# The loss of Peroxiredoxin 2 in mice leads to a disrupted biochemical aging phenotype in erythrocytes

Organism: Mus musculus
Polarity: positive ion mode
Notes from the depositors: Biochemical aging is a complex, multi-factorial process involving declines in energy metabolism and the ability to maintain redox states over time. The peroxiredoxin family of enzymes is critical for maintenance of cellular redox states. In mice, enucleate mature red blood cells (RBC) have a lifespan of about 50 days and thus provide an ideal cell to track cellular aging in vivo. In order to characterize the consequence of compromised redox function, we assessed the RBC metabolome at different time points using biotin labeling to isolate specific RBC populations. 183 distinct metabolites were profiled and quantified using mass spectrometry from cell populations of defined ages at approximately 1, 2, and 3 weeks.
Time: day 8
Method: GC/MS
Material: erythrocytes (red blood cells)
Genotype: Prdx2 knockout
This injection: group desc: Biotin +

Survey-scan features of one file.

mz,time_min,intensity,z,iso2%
72.4,12.06,2.1e5,-,-
132.1,12.06,1.8e5,-,-
54.2,12.06,1.3e5,-,-
57.1,12.06,1.2e5,-,-
93.0,12.06,1.1e5,-,-
133.1,12.06,1.1e5,-,-
83.1,12.06,1.1e5,-,-
68.3,12.06,9.0e4,-,-
71.2,12.06,6.2e4,-,-
211.1,12.06,6.2e4,-,-
110.0,12.06,5.9e4,-,-
74.1,12.06,1.5e5,-,-
69.1,12.06,1.5e5,-,-
131.1,12.06,1.1e5,-,-
82.1,12.06,1.1e5,-,-
97.1,12.06,1.1e5,-,-
98.0,12.06,9.8e4,-,-
109.1,12.06,9.3e4,-,-
338.6,12.06,9.1e4,-,-
95.0,12.06,8.6e4,-,-
217.2,12.06,6.1e4,-,-
94.2,12.06,6.0e4,-,-
96.9,12.07,6.9e4,-,-
191.2,12.07,7.3e4,-,-
95.4,12.08,1.1e5,-,-
117.1,12.10,1.2e5,-,-
206.0,12.11,8.4e4,-,-
191.1,12.12,7.4e4,-,-
341.1,12.12,5.9e4,-,-
281.2,12.13,1.3e5,-,-
96.3,12.13,7.8e4,-,-
340.8,12.15,1.5e5,-,-
133.0,12.15,1.1e5,-,-
144.4,12.15,7.6e4,-,-
297.4,12.15,6.6e4,-,-
72.2,12.15,2.6e5,-,-
74.1,12.15,2.5e5,-,-
133.2,12.15,2.5e5,-,-
116.1,12.15,2.2e5,-,-
69.0,12.15,2.1e5,-,-
